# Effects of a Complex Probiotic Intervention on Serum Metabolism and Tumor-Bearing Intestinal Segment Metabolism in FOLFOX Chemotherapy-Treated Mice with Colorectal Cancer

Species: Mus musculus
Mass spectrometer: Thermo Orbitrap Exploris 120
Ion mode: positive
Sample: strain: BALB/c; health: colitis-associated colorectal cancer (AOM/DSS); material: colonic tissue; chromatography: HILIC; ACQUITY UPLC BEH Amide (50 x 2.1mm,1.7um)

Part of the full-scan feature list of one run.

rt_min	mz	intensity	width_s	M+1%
0.83	111.055	5.0e6	13	6
0.85	703.575	1.4e7	21	37
0.85	74.096	1.3e7	5	-
0.89	74.096	1.3e7	3	-
0.90	230.248	2.2e7	5	15
0.91	318.300	1.6e7	3	20
0.92	353.232	4.2e7	5	21
0.93	485.287	9.3e6	13	24
0.93	467.277	5.0e6	10	25
0.94	74.096	1.3e7	3	-
0.99	130.159	1.9e7	3	-
1.02	111.055	4.3e6	11	-
1.05	130.159	3.9e7	5	9
1.05	74.096	1.3e7	6	-
1.13	713.066	1.9e7	9	8
1.13	711.069	1.6e7	8	8
1.13	717.061	8.8e6	9	6
1.13	709.073	8.4e6	8	8
1.14	74.096	1.2e7	9	-
1.16	137.045	9.1e7	4	-
1.20	138.043	1.1e7	3	-
1.21	182.103	1.2e7	9	7
1.22	137.045	9.0e8	5	5
1.22	114.066	6.6e7	6	4
1.22	250.104	1.9e7	6	10
1.22	175.002	1.4e7	7	6
1.23	273.084	6.4e7	7	11
1.23	159.028	1.4e7	7	6
1.23	295.066	5.1e6	6	10
1.25	268.104	7.6e7	6	10
1.25	137.040	7.4e6	4	-
1.36	239.106	1.4e7	3	-
1.36	74.096	1.3e7	3	-
1.38	343.295	1.4e7	5	21
1.38	182.103	1.3e7	7	9
1.38	175.001	8.6e6	7	7
1.38	159.028	6.3e6	7	6
1.41	456.405	6.9e6	7	31
1.41	476.373	4.4e6	7	35
1.42	454.389	9.3e6	9	28
1.46	198.062	4.9e6	3	7
1.46	724.527	4.3e6	19	45
1.47	448.342	5.4e7	10	29
1.47	452.374	5.2e6	9	29
1.48	450.359	8.1e6	11	31
1.49	428.373	6.8e7	10	28
1.49	245.186	3.6e7	5	13
1.49	166.072	1.1e7	5	6
1.52	426.357	6.4e7	9	29
1.52	133.072	4.3e6	2	7
1.54	414.357	7.0e6	8	26
1.55	424.342	1.7e7	8	28
1.55	133.072	9.0e6	4	3
1.55	102.128	8.1e6	21	6
1.57	141.999	4.8e6	5	-
1.58	400.341	2.8e8	7	26
1.59	74.096	1.5e7	14	5
1.60	813.683	4.8e7	9	49
1.60	312.130	6.4e6	5	13
1.61	811.668	5.2e7	9	53
1.61	398.326	1.5e7	7	24
1.61	809.652	7.8e6	9	52
1.63	785.652	9.7e6	8	50
1.63	787.667	4.8e6	9	48
1.64	74.096	1.4e7	7	-
1.64	386.326	1.2e7	6	25
1.65	734.569	1.3e7	23	44
1.65	78.175	7.9e6	2	-
1.65	783.637	6.0e6	7	50
1.65	165.051	4.9e6	24	12
1.66	757.621	1.4e7	7	48
1.66	759.636	1.1e7	7	44
1.66	298.114	8.5e6	5	12
1.66	166.072	5.6e6	5	7
1.67	372.310	3.9e7	6	23
1.68	78.287	1.3e7	3	-
1.69	731.605	7.2e7	7	44
1.69	703.637	5.2e6	5	34
1.70	729.590	3.8e7	7	46
1.70	717.590	8.1e6	7	48
1.71	78.175	4.0e7	3	-
1.71	78.287	1.8e7	3	-
1.71	725.557	1.7e7	6	43
1.71	741.530	1.3e7	7	41
1.72	703.573	8.7e8	6	44
1.72	701.559	7.1e7	6	39
1.72	572.370	9.8e6	5	-
1.72	570.354	6.6e6	7	32
1.72	184.073	4.8e6	9	-
1.74	689.559	2.3e7	6	44
1.74	508.376	1.2e7	6	25
1.75	146.117	6.5e7	3	7
1.75	155.174	1.1e7	4	6
1.76	568.339	4.1e7	6	33
1.77	544.339	1.2e8	5	31
1.77	506.360	1.1e8	6	30
1.77	675.543	2.4e7	6	40
1.77	279.079	1.7e7	4	13
1.77	608.464	1.5e7	5	29
1.77	494.360	8.3e6	6	29
1.78	546.355	4.7e7	5	30
1.78	492.345	1.1e7	5	28
1.78	231.170	7.7e6	7	14
1.78	490.329	6.7e6	5	28
1.79	466.329	9.3e7	5	24
1.79	606.449	2.1e7	5	35
1.79	504.344	2.0e7	4	29
1.79	904.588	1.1e7	4	51
1.79	526.292	9.5e6	5	33
1.79	959.685	8.7e6	3	55
1.79	943.651	6.9e6	4	54
1.79	604.433	6.7e6	5	39
1.79	502.327	6.0e6	5	26
1.79	488.313	5.6e6	5	28
1.79	929.635	4.6e6	3	45
1.79	594.449	4.6e6	5	40
1.80	480.344	6.1e8	4	27
1.80	464.313	3.2e8	4	25
1.80	580.433	3.3e7	4	31
1.80	502.292	1.2e7	5	26
1.80	592.433	8.8e6	4	32
1.80	486.295	7.2e6	5	26
1.80	927.619	7.0e6	4	54
1.80	602.417	4.5e6	5	38
1.81	520.339	1.0e8	4	28
1.81	578.417	4.4e7	4	34
1.81	478.329	1.8e7	5	25
1.81	518.323	7.9e6	4	31
1.81	600.402	7.5e6	5	37
1.82	462.298	2.9e7	5	27
1.82	576.402	1.5e7	4	34
1.82	901.603	1.2e7	3	46
1.82	574.386	9.7e6	4	32
1.82	566.417	5.4e6	4	29
1.83	552.402	3.3e7	4	29
1.83	452.313	2.4e7	5	25
1.83	572.370	1.4e7	4	33
1.83	592.469	5.8e6	4	36
1.83	836.543	5.4e6	5	47
1.83	987.676	5.2e6	4	52
1.84	438.297	4.3e8	4	24
1.84	550.386	1.1e8	4	32
1.84	538.386	3.1e7	4	28
1.84	719.569	1.9e7	5	46
1.84	875.588	1.4e7	3	37
1.84	460.280	8.9e6	4	21
1.84	812.542	6.9e6	3	41
1.84	476.254	5.6e6	5	23
1.86	548.371	5.5e7	4	33
1.86	721.584	2.0e7	4	41
1.86	961.661	1.9e7	3	54
1.86	536.370	1.7e7	4	28
1.86	436.282	7.4e6	3	24
1.86	959.644	6.2e6	4	45
1.86	1073.749	4.7e6	3	55
1.87	524.369	1.5e9	4	29
1.87	1047.733	4.8e7	3	55
1.87	562.327	1.5e7	4	31
1.87	424.282	1.1e7	3	20
1.87	564.438	5.4e6	4	37
1.87	790.558	5.4e6	3	37
1.88	522.355	5.6e8	5	29
1.88	1045.718	3.4e7	3	60
1.88	1043.702	9.7e6	3	68
1.88	560.312	7.0e6	4	20
1.88	1033.717	5.5e6	3	51
1.89	1019.702	5.3e7	3	54
1.89	410.266	5.1e6	3	18
1.90	510.355	9.5e7	4	28
1.90	137.046	8.4e7	6	6
1.90	269.088	5.2e7	9	10
1.90	1017.686	3.6e7	3	55
1.90	1005.685	1.0e7	2	53
1.90	536.407	5.8e6	5	32
1.91	520.339	9.7e7	4	28
1.91	537.168	5.3e7	4	23
1.91	1015.671	1.0e7	3	54
1.91	444.369	8.7e6	3	29
1.91	506.324	4.7e6	5	51
1.92	496.338	3.4e9	3	26
1.92	991.671	1.8e8	3	53
1.92	518.321	3.1e7	4	27
1.92	977.653	3.1e7	3	48
1.92	534.295	2.8e7	4	24
1.92	442.352	2.2e7	3	26
1.92	989.651	1.8e7	3	54
1.92	750.404	1.2e7	4	39
1.92	110.186	7.1e6	3	-
1.92	534.391	6.1e6	4	35
1.93	508.375	5.4e8	3	29
1.93	482.324	2.5e8	4	26
1.93	494.324	2.4e8	3	26
1.93	510.389	4.2e7	3	28
1.93	1003.711	2.7e7	3	56
1.93	975.638	1.9e7	3	49
1.93	748.389	7.6e6	4	45
1.93	963.636	6.5e6	3	45
1.93	961.620	5.5e6	3	-
1.94	480.308	1.2e8	3	25
1.94	440.337	7.8e6	3	27
1.94	530.358	5.6e6	3	28
1.96	506.360	5.5e7	3	29
1.96	478.293	1.3e7	3	25
1.96	217.154	5.4e6	3	-
1.96	275.142	4.6e6	5	11
1.97	482.359	8.6e8	3	27
1.97	454.292	1.9e8	3	24
1.97	468.308	1.6e8	3	25
1.97	416.337	5.7e7	3	24
1.97	520.316	1.0e7	3	28
1.97	722.373	8.1e6	3	36
1.98	466.329	8.6e7	3	26
1.98	414.321	1.5e7	3	22
1.98	504.342	1.5e7	3	29
1.98	907.576	6.8e6	3	-
1.98	935.651	5.8e6	3	-
1.99	480.344	1.1e8	3	27
1.99	468.344	8.0e7	3	26
1.99	452.277	3.4e7	3	24
2.01	440.313	1.1e8	3	23
2.01	454.328	1.0e8	3	24
2.01	734.570	5.4e6	12	42
2.01	462.296	4.8e6	3	21
2.02	388.306	3.3e7	3	23
2.02	240.102	8.0e6	5	17
2.03	386.290	8.9e6	3	23
2.03	384.274	4.6e6	3	23
2.04	307.044	3.3e7	9	10
2.04	292.075	9.1e6	10	11
2.05	291.070	1.9e7	10	-
2.07	540.366	1.4e7	3	29
2.08	111.055	4.5e6	20	6
2.08	344.243	4.2e6	3	20
2.09	74.096	9.7e6	10	-
2.10	360.275	1.6e7	3	20
2.10	782.570	8.5e6	3	48
2.10	281.150	7.5e6	3	14
2.10	760.585	7.3e6	11	46
2.10	810.601	6.4e6	3	52
2.10	358.259	5.4e6	3	21
2.10	152.057	4.2e6	4	6
2.11	512.335	1.5e7	3	27
2.11	267.134	4.8e6	3	13
2.14	271.075	2.6e7	3	12
2.14	136.062	9.0e6	7	-
2.17	203.139	9.6e6	3	9
2.17	233.150	4.8e6	3	11
2.19	487.178	2.8e7	3	20
2.19	244.093	2.3e7	5	10
2.19	266.075	7.3e6	5	9
2.19	223.108	6.8e6	4	12
2.19	282.049	5.3e6	5	9
2.20	260.186	2.2e7	3	13
2.20	112.050	1.6e7	5	4
2.20	355.136	4.9e6	5	14
2.21	332.243	1.3e7	3	19
2.22	263.139	7.7e6	5	15
2.22	158.129	6.3e6	19	8
2.23	74.096	7.5e6	7	-
2.23	88.112	4.7e6	17	5
2.24	136.062	1.1e7	6	5
2.28	74.096	1.7e7	4	5
2.29	258.108	7.8e6	3	11
2.29	127.098	6.7e6	4	-
2.30	160.076	1.6e7	3	11
2.30	177.102	4.8e6	3	9
2.32	244.079	6.5e6	7	8
2.33	233.150	5.1e6	4	10
2.34	524.298	6.1e6	3	27
2.37	246.169	2.8e8	4	13
2.37	318.228	5.4e6	3	18
2.39	304.212	1.8e7	3	16
2.39	190.097	8.5e6	5	11
2.39	173.071	5.5e6	5	9
2.40	526.313	7.2e7	3	27
2.40	548.296	6.4e6	3	26
2.41	189.123	9.6e6	3	8
2.44	227.086	1.9e7	3	6
2.44	243.060	1.2e7	3	5
2.44	583.324	9.4e6	3	31
2.44	89.034	8.2e6	9	-
2.44	601.335	7.7e6	3	30
2.47	166.086	2.7e8	3	10
2.47	120.081	3.4e7	3	9
2.47	203.139	8.9e6	3	8
2.48	127.098	2.8e7	7	5
2.49	132.101	9.9e7	3	-
2.49	284.099	6.1e7	4	10
2.49	152.057	4.9e7	4	5
2.49	322.055	3.0e7	5	10
2.49	306.081	1.9e7	5	10
2.49	86.096	1.9e7	2	-
2.49	555.293	5.3e6	3	27
2.49	567.190	4.8e6	3	25
2.50	189.123	1.2e7	5	10
2.50	219.134	6.7e6	8	10
2.50	158.117	4.9e6	3	8
2.51	132.102	3.4e8	3	7
2.51	86.096	6.1e7	3	5
2.51	135.121	5.9e7	3	6
2.51	89.115	9.4e6	4	5
2.52	232.154	6.0e8	3	12
2.52	188.070	4.9e7	3	12
2.52	205.097	2.7e7	3	13
2.52	703.575	5.4e6	7	41
2.54	220.118	2.7e7	3	9
2.54	244.177	8.5e6	2	-
2.55	176.139	7.3e6	3	-
2.55	349.233	4.9e6	3	-
2.57	118.086	7.0e8	3	0
2.57	235.165	2.0e8	3	11
2.57	119.089	3.7e7	3	2
2.57	257.147	2.9e7	3	11
2.57	156.042	1.6e7	3	5
2.57	140.068	1.3e7	3	4
2.57	273.121	8.6e6	3	-
2.57	127.143	7.8e6	3	-
2.57	244.221	5.2e6	3	-
2.57	352.244	4.8e6	2	-
2.58	491.305	4.6e6	3	-
2.59	221.186	2.5e8	3	11
2.60	104.107	1.0e9	3	6
2.61	207.207	2.7e7	4	11
2.63	104.110	1.8e7	4	11
2.63	86.096	1.2e7	4	5
2.63	104.112	7.9e6	3	-
2.63	183.062	5.0e6	8	-
2.64	270.202	4.6e6	5	10
2.70	239.103	5.4e6	3	-
2.70	140.002	5.0e6	7	-
2.70	276.180	4.8e6	3	-
2.71	150.058	7.7e7	2	5
2.71	133.032	7.3e6	5	5
2.72	435.270	8.8e6	2	21
2.72	138.055	4.6e6	2	10
2.73	218.138	1.3e9	3	11
2.73	219.136	5.4e6	3	-
2.73	240.120	5.2e6	3	12
2.74	282.120	1.5e7	6	11
2.74	181.028	6.4e6	10	6
2.74	260.160	6.1e6	4	11
2.76	165.051	1.3e7	9	11
2.76	140.002	6.1e6	3	5
2.78	130.097	1.6e7	4	6
2.78	215.139	6.5e6	3	11
2.78	162.076	5.8e6	3	6
2.78	188.176	4.5e6	17	10
2.80	143.048	4.7e6	4	-
2.81	126.022	2.7e8	4	0
2.81	251.036	5.2e7	3	4
2.81	501.065	4.4e7	4	12
2.81	626.080	3.0e7	4	16
2.81	376.051	1.5e7	4	8
2.81	751.095	1.1e7	4	21
2.81	876.110	6.4e6	4	27
2.81	127.025	5.9e6	4	-
2.81	518.092	5.2e6	4	13
2.83	130.097	1.1e7	5	-
2.84	138.055	9.1e6	3	7
2.84	72.081	6.1e6	2	-
2.84	119.118	5.0e6	3	-
2.87	120.102	3.5e8	4	-
2.87	118.086	1.2e8	3	5
2.87	493.130	5.0e6	3	15
2.88	269.161	4.6e6	4	14
2.89	165.051	7.9e6	10	-
2.90	120.102	3.9e8	3	5
2.90	102.091	6.0e7	6	6
2.90	119.118	6.5e6	4	-
2.90	140.002	4.5e6	10	4
2.91	182.081	2.8e7	3	10
2.91	229.155	1.9e7	3	11
2.94	241.155	2.8e7	3	12
2.97	204.122	2.2e9	3	10
2.97	116.070	2.5e8	3	6
2.97	407.239	6.5e7	2	20
2.97	323.218	1.3e7	3	12
2.97	305.207	1.2e7	3	15
2.97	70.065	1.1e7	3	8
2.97	205.121	1.1e7	3	-
2.98	262.165	1.7e7	3	12
2.98	323.039	5.2e6	3	-
2.99	242.079	1.2e7	3	10
3.00	203.175	3.3e7	3	11
3.00	104.107	3.1e7	4	-
3.00	191.982	1.4e7	3	-
3.00	119.118	9.6e6	3	4
3.00	140.047	8.6e6	7	5
3.00	314.787	4.2e6	2	-
3.01	136.940	2.1e8	3	2
3.03	332.894	2.4e8	4	7
3.03	234.917	2.0e8	5	4
3.03	430.871	7.5e7	4	9
3.03	528.848	7.1e7	3	12
3.03	626.825	4.6e7	3	13
3.03	724.802	1.8e7	3	15
3.03	666.760	1.4e7	3	17
3.03	764.737	1.1e7	3	29
3.03	822.779	9.1e6	3	21
3.03	336.890	7.6e6	4	7
